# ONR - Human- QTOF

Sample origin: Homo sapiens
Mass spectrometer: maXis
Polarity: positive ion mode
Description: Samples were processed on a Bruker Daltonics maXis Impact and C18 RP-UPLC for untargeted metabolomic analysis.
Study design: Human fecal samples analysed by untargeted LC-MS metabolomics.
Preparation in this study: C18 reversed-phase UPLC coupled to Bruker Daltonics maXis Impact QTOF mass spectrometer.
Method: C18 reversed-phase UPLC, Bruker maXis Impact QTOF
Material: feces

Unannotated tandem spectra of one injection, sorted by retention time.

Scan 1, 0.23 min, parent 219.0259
119.035 8
126.091 3
136.061 15
137.064 2
148.061 100
149.064 7
158.082 3
160.061 61
160.097 3
161.061 3
162.080 3
172.096 3
185.083 5
186.077 3
187.084 3
202.106 22
203.113 2

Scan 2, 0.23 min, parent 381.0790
112.075 4
114.893 4
132.100 3
136.076 4
143.030 6
173.025 4
198.115 4
198.877 5
201.071 7
202.067 15
203.051 100
212.853 11
219.027 6
220.115 4
232.111 4
238.105 8
262.126 4
272.110 3
362.140 4
378.172 6
379.176 11
381.082 21

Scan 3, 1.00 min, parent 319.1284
123.044 10
132.081 4
160.075 11
167.002 7
185.011 11
198.079 4
203.022 16
211.085 100
212.086 7
223.086 7
229.103 5
236.125 4
239.079 4
243.123 4
257.089 13
273.107 4
301.119 47
302.121 9
319.127 9

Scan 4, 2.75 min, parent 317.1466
105.034 7
107.050 23
108.048 7
121.064 5
133.048 6
149.067 7
150.076 100
163.097 23
171.149 8
177.104 6
186.091 7
192.124 30
193.127 6
210.134 43
211.085 9
211.144 6
231.074 7
269.137 8
270.147 4
317.146 17

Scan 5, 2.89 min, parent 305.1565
84.082 7
86.097 3
122.035 7
123.042 4
137.059 66
138.063 8
144.105 3
146.036 3
151.039 5
170.072 3
177.056 4
181.049 6
195.089 12
225.077 7
225.102 5
231.067 4
238.039 3
241.096 3
275.089 4
285.121 5
286.119 4
305.157 100

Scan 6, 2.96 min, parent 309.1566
100.022 6
129.026 45
138.033 4
146.029 19
151.039 21
153.056 6
169.048 5
173.051 20
181.049 71
182.052 8
188.046 4
214.061 5
220.036 4
225.075 73
226.079 11
231.065 34
242.057 12
260.067 19
271.096 4
275.091 100
276.096 12
280.121 10

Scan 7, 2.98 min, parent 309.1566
86.097 4
104.107 3
129.026 36
146.032 7
151.039 31
153.054 5
164.047 4
169.050 7
173.051 19
181.049 81
182.051 9
188.046 5
225.075 73
226.079 7
231.065 30
232.067 4
242.057 7
260.067 18
274.047 4
275.091 100
276.094 15
280.121 5

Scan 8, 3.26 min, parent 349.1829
93.070 3
121.064 12
145.084 3
156.080 5
167.070 3
169.077 3
170.059 3
180.080 4
182.094 3
185.078 4
187.092 3
195.089 4
208.076 9
209.085 3
212.110 3
230.114 4
236.074 3
254.083 11
255.085 3
309.163 3
331.129 5
349.182 100

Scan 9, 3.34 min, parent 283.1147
108.044 10
128.067 7
129.069 8
149.100 9
151.040 8
166.077 9
172.059 25
173.094 8
175.113 7
177.135 7
185.093 9
191.033 8
195.093 7
205.132 7
214.098 10
223.141 9
235.179 9
247.143 20
265.141 36
266.145 7
281.135 41
283.114 100

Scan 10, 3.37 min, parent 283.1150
110.074 7
120.080 9
123.050 8
125.070 7
134.095 12
144.065 9
147.072 6
151.121 7
157.103 7
165.090 8
173.070 7
177.009 7
177.045 7
204.100 7
205.045 7
208.072 7
221.109 8
241.075 7
265.141 100
266.145 13
281.136 32
283.114 65

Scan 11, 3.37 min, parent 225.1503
95.062 16
95.087 3
96.068 28
97.075 3
105.070 4
109.076 21
109.103 3
110.070 3
119.088 3
123.093 4
133.101 3
135.090 3
147.076 4
154.067 3
165.146 4
179.116 3
179.153 42
180.157 3
181.077 6
199.087 4
207.149 100
208.151 12

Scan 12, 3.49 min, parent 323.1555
96.081 11
106.066 5
122.060 30
123.044 5
124.076 100
125.081 5
132.079 5
136.075 28
137.060 7
138.092 6
150.054 16
164.071 9
165.054 9
177.100 6
178.087 4
182.079 4
213.100 4
214.120 6
243.112 6
246.110 6
247.115 4
321.135 5

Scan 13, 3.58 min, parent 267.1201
93.070 5
105.071 5
121.066 5
121.102 8
123.081 5
131.083 5
136.073 6
138.065 8
153.063 6
162.126 5
163.112 8
165.072 6
175.077 6
213.041 11
221.087 13
222.091 5
239.096 6
249.106 6
249.144 5
257.107 11
265.143 8
267.120 100

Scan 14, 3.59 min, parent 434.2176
84.082 3
86.097 4
87.044 20
95.049 5
107.049 70
108.053 6
123.044 41
124.048 3
126.090 3
140.046 10
151.039 3
155.070 56
156.075 7
183.065 93
184.068 8
193.086 100
194.089 8
251.091 5
252.159 19
253.164 3
272.104 3
434.215 25

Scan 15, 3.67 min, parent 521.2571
86.096 3
120.080 2
136.074 2
137.058 2
151.036 3
163.076 6
180.106 2
181.047 3
182.081 2
207.060 2
239.088 3
267.120 3
267.155 15
277.107 3
279.112 2
281.133 2
295.151 2
309.159 2
311.154 2
377.140 3
519.208 2
521.257 100

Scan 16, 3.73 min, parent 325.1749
83.086 2
124.076 3
126.091 4
136.076 37
137.079 3
164.070 100
165.073 9
182.081 13

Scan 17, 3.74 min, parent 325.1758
83.086 3
124.076 5
126.091 4
136.076 41
137.078 4
164.070 100
165.073 9
182.081 11

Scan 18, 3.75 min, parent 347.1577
120.082 4
125.060 4
135.080 3
141.061 4
148.039 3
148.076 6
149.094 3
153.052 3
164.070 6
170.058 3
182.080 3
184.075 4
204.063 100
205.064 13
206.040 3
207.050 6
222.072 3
238.042 3
275.140 4
329.146 4
345.143 27
347.157 100

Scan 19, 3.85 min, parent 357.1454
126.092 2
137.060 1
138.056 1
147.043 1
151.075 1
162.061 2
167.071 1
180.064 4
181.070 1
210.054 1
227.082 19
228.085 2
237.065 1
255.079 2
283.071 4
309.125 1
339.135 6
340.135 1
341.181 1
355.168 1
355.210 1
357.145 100

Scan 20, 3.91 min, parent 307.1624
122.059 4
123.068 3
124.076 6
126.090 2
136.076 71
137.078 5
138.092 43
139.093 3
152.071 9
164.070 100
165.074 8
180.102 10
181.050 4
181.103 2
182.082 5
257.101 3
289.144 3

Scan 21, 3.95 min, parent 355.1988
103.053 9
105.070 13
120.082 18
131.048 13
136.075 6
137.063 6
146.060 59
147.065 9
152.071 36
164.070 10
166.086 18
167.071 8
180.101 8
192.064 12
194.081 56
195.081 8
212.089 15
250.124 10
268.135 8
353.153 8
353.194 100
355.203 56

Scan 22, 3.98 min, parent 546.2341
103.039 10
181.050 3
225.075 22
226.077 3
267.158 5
289.070 4
333.097 32
334.101 6
351.086 6
355.117 3
356.124 3
383.114 9
411.107 27
412.109 6
427.140 7
429.119 3
455.131 5
456.140 2
487.160 100
488.164 26
489.165 5
546.233 19

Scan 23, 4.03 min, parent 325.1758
83.087 3
126.091 3
136.076 40
137.079 4
164.070 100
165.073 9
182.081 13

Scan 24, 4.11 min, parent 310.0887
97.030 15
107.048 14
108.081 24
119.086 17
121.066 15
123.045 17
124.074 16
126.090 14
137.061 15
138.095 16
153.019 15
166.086 27
167.072 29
209.050 43
227.058 75
245.069 100
263.080 29
265.086 17
290.142 15
291.156 35
307.151 17
308.156 48

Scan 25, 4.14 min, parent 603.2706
175.148 6
180.102 10
181.049 11
211.171 13
227.060 37
233.075 18
245.070 59
246.072 6
263.080 73
264.084 10
291.166 8
331.163 27
393.193 6
395.204 29
411.169 7
412.172 8
415.165 100
416.170 22
441.150 6
600.319 8
600.381 10
601.324 6

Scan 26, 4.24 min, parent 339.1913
126.092 3
136.076 31
137.079 3
164.070 100
165.074 8
182.081 15

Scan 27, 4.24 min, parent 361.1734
123.081 3
126.090 4
133.101 3
137.060 5
148.074 9
160.113 3
164.071 3
204.063 100
205.067 8
206.042 4
220.132 16
238.038 3
273.121 4
300.066 4
303.049 5
313.034 5
328.062 3
331.046 43
332.046 8
346.066 13
359.158 3
361.173 94

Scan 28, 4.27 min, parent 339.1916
126.091 2
136.076 34
137.078 2
164.070 100
165.074 10
182.081 19

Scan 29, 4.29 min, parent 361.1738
137.060 3
148.074 8
169.012 4
197.008 3
204.063 72
205.066 5
206.043 2
285.042 4
288.027 3
299.056 3
300.063 9
303.051 13
313.035 14
314.039 3
315.052 3
328.057 8
331.045 100
332.050 17
333.049 3
346.067 19
361.173 74

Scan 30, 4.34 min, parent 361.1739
105.069 2
107.053 2
126.093 4
134.096 2
136.075 3
144.081 3
148.073 13
149.079 2
164.069 3
178.084 2
180.082 2
180.101 2
204.062 99
205.069 6
206.042 4
285.159 3
286.181 2
324.158 2
331.044 2
342.172 4
361.173 100

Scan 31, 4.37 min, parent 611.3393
166.086 3
180.101 4
272.128 3
289.155 8
290.139 3
307.166 9
343.166 9
344.172 14
345.181 33
346.184 10
466.236 3
470.266 38
471.269 10
484.245 8
485.249 3
486.260 28
487.264 9
591.320 3
608.315 8
608.818 5
609.326 20
611.331 100

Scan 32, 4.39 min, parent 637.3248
343.166 38
344.173 100
345.177 22
346.180 3
468.250 2
469.258 19
470.262 6
512.240 13
513.244 4
637.324 44

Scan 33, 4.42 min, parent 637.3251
271.145 2
343.166 36
344.174 100
345.177 21
346.180 3
469.258 16
470.261 6
512.240 11
513.243 4
637.324 34

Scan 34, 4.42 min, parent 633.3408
133.086 2
343.166 35
344.174 100
345.177 11
468.250 2
469.258 17
470.263 3
512.241 12
633.339 14

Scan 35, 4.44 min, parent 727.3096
151.039 12
168.102 5
180.102 4
293.187 7
303.087 100
304.090 18
305.093 3

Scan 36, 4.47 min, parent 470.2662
110.072 5
126.092 5
152.070 3
156.077 10
166.087 14
178.086 3
180.102 7
272.152 2
285.160 7
303.171 2
343.165 3
344.174 22
345.181 100
346.184 24
347.187 3
468.254 3
468.308 5
470.266 40

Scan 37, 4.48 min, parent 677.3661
89.060 2
133.087 5
166.086 1
333.066 3
341.150 4
349.183 2
351.179 2
351.214 3
365.195 2
367.208 3
369.227 2
393.213 2
430.200 2
431.207 5
437.234 2
481.261 2
525.286 1
555.282 2
674.356 7
674.858 6
675.361 3
677.366 100

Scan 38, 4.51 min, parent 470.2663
126.092 5
166.086 9
180.102 4
194.082 2
272.152 2
285.161 4
303.172 2
344.174 6
345.182 100
346.185 23
347.187 3
470.266 58

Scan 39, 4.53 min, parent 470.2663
83.086 3
110.072 3
126.091 5
156.076 4
166.086 10
180.103 4
272.151 2
285.161 5
303.171 3
344.174 6
345.182 100
346.185 23
347.188 3
467.266 2
468.309 6
470.266 49

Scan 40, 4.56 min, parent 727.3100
151.039 5
168.101 2
180.102 10
293.186 4
303.087 100
304.091 18
305.094 3
375.188 2
725.243 5

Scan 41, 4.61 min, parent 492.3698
83.087 4
126.092 5
128.070 10
147.066 5
180.102 12
184.074 51
202.084 55
203.087 6
303.169 5
313.154 5
325.153 10
345.146 5
346.152 6
347.122 4
369.143 7
396.327 21
397.334 7
398.340 5
414.340 10
474.359 100
475.362 37
476.361 7

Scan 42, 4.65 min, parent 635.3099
126.091 4
180.102 9
343.131 25
344.129 6
344.173 10
345.159 9
388.139 7
389.151 8
468.231 7
507.207 8
508.212 9
509.209 5
510.225 100
511.228 32
512.217 20
513.226 7
514.232 10
593.337 7
615.315 4
632.287 6
633.295 7
635.310 32

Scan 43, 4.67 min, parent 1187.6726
470.268 4
593.337 14
594.340 5
595.352 100
596.355 35
597.358 6

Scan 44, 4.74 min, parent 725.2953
126.093 11
151.039 22
180.104 11
289.155 88
290.162 27
301.155 15
303.088 100
303.170 14
304.090 26
316.119 84
317.119 23
335.125 10
343.164 11
430.334 36
431.338 10
441.202 44
468.167 79
469.168 25
593.251 94
594.255 25
723.289 14
725.305 9

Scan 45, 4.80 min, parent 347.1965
83.086 12
107.052 5
107.086 7
126.091 17
134.096 44
135.100 5
144.083 8
148.113 5
150.091 9
158.096 9
162.091 31
163.093 5
174.104 7
176.107 30
194.118 16
204.102 17
222.113 100
223.117 10
253.197 8
254.204 9
317.031 9
333.205 5

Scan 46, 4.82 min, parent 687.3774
126.091 15
180.102 14
181.048 7
270.113 8
301.155 6
302.158 5
303.172 9
331.168 5
336.143 5
345.147 15
437.207 29
438.211 6
447.180 6
560.224 14
562.294 75
563.297 33
564.297 5
565.298 5
684.328 5
684.371 8
685.333 7
687.378 100

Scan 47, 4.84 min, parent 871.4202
275.176 5
305.071 19
366.219 4
392.198 3
456.161 3
559.292 5
575.287 3
579.240 7
580.242 3
595.350 4
596.355 3
684.378 32
685.381 13
686.387 4
700.373 9
701.378 5
746.327 4
748.341 35
749.345 17
750.345 5
869.405 14
871.420 100

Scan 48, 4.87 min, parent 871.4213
275.175 7
305.071 21
344.175 7
366.219 5
468.250 32
469.255 16
559.293 6
579.246 8
593.336 55
594.341 20
595.345 12
596.357 7
684.376 35
685.382 14
686.385 7
700.377 10
701.375 6
748.342 36
749.342 18
750.341 8
869.404 22
871.421 100

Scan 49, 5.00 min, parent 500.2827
380.333 79
381.336 24
382.340 3
500.283 100

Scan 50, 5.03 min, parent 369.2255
95.086 4
107.086 3
109.103 3
119.085 3
121.101 3
123.116 2
126.091 2
133.101 3
145.102 5
147.117 4
149.097 2
151.113 5
157.100 3
159.114 4
173.131 3
175.114 4
277.217 3
351.231 2
353.245 3
355.259 4
367.211 45
369.225 100

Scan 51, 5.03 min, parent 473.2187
95.050 16
95.086 8
119.087 10
147.081 11
147.118 8
149.097 10
159.080 9
162.067 10
171.115 10
180.103 11
185.096 16
213.090 8
273.221 18
277.122 9
287.143 12
301.154 9
309.150 17
367.191 12
380.333 100
398.345 29
452.253 18
453.252 9

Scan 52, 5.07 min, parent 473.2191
95.049 2
126.091 3
180.102 7
185.095 2
202.085 3
259.147 2
273.162 5
284.205 3
285.197 4
301.155 100
302.159 22
303.166 4
345.219 13
380.331 3
452.253 11
453.256 7
458.365 4
471.261 3

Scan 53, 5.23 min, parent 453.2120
83.087 11
126.092 18
150.092 11
180.102 39
222.045 7
235.094 17
240.054 11
251.126 13
258.066 11
269.126 6
291.157 7
309.168 13
311.081 7
335.184 8
337.061 13
347.129 12
365.137 10
393.226 6
433.264 10
450.259 8
451.268 93
453.211 100

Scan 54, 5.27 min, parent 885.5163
343.167 9
344.169 2
427.230 2
452.255 2
466.237 2
467.237 1
468.251 6
469.255 2
591.319 2
592.323 1
593.336 4
594.338 2
633.331 1
635.345 2
758.418 1
759.422 2
760.430 15
761.435 6
762.434 2
882.490 2
883.499 9
885.516 100

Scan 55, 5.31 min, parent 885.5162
180.102 4
343.167 13
344.169 3
456.251 2
466.234 5
467.241 2
468.251 15
469.256 5
581.337 3
591.321 4
592.327 2
593.338 14
594.340 6
595.346 2
635.341 2
758.413 2
759.421 2
760.433 19
761.436 8
762.437 3
883.502 13
885.516 100

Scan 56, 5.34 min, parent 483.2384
104.108 21
105.070 14
123.043 20
126.092 31
135.118 11
140.107 12
145.100 14
167.071 11
179.102 13
180.101 28
182.083 12
184.075 51
287.140 15
301.157 14
345.148 24
346.154 39
361.177 100
362.179 22
426.240 13
480.268 19
481.277 42
481.322 31

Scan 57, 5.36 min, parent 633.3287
126.094 3
148.073 3
164.070 3
168.102 3
180.103 6
223.135 2
255.113 2
297.158 11
298.164 3
299.144 3
301.159 3
303.170 2
315.169 100
316.173 21
327.134 4
331.163 4
341.147 8
369.184 2
630.332 3
631.327 7
631.426 2
633.330 54

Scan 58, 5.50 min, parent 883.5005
180.101 7
343.164 5
466.236 21
467.241 9
468.247 11
591.322 10
592.324 3
593.332 11
594.335 4
595.348 3
596.362 4
617.336 5
633.333 3
756.396 13
757.405 8
758.415 15
759.418 14
760.426 5
879.487 3
880.469 7
881.485 59
883.499 100

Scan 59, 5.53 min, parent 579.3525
126.093 6
180.101 11
271.144 5
273.158 5
353.191 5
363.212 6
379.211 5
435.240 4
437.254 4
461.251 6
463.236 4
463.272 15
464.269 6
465.280 4
505.288 4
521.314 7
523.334 4
559.346 4
561.355 4
576.323 9
577.338 86
579.353 100

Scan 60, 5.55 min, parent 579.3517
126.092 6
180.103 7
265.142 3
279.162 4
303.169 4
363.221 4
365.231 4
381.231 4
421.259 6
437.259 5
438.261 5
461.253 5
463.269 11
465.282 4
519.289 7
521.306 8
533.321 4
561.325 5
565.285 4
576.328 10
577.338 76
579.354 100

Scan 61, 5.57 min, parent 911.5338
151.075 2
180.103 5
301.157 2
303.170 2
327.169 2
343.155 2
369.186 2
465.283 3
476.257 2
483.223 2
494.267 4
535.320 2
595.356 2
620.358 2
661.362 2
741.349 2
785.427 2
786.447 15
787.451 8
788.451 3
909.517 7
911.534 100

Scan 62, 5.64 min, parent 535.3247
125.096 5
126.092 18
168.104 7
251.129 6
333.204 7
335.183 7
349.195 5
363.213 6
377.199 6
379.209 8
393.221 6
397.274 12
417.191 7
417.234 7
419.207 7
419.240 7
515.299 11
532.297 10
532.364 16
533.312 75
533.380 47
535.327 100

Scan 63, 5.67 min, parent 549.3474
126.096 5
159.116 4
180.103 4
207.097 4
245.164 4
251.123 4
255.152 4
257.166 9
285.163 7
299.174 17
300.184 30
301.154 5
301.189 5
335.184 15
422.244 13
423.248 10
424.260 37
425.265 16
426.269 5
433.220 4
546.348 15
547.363 100
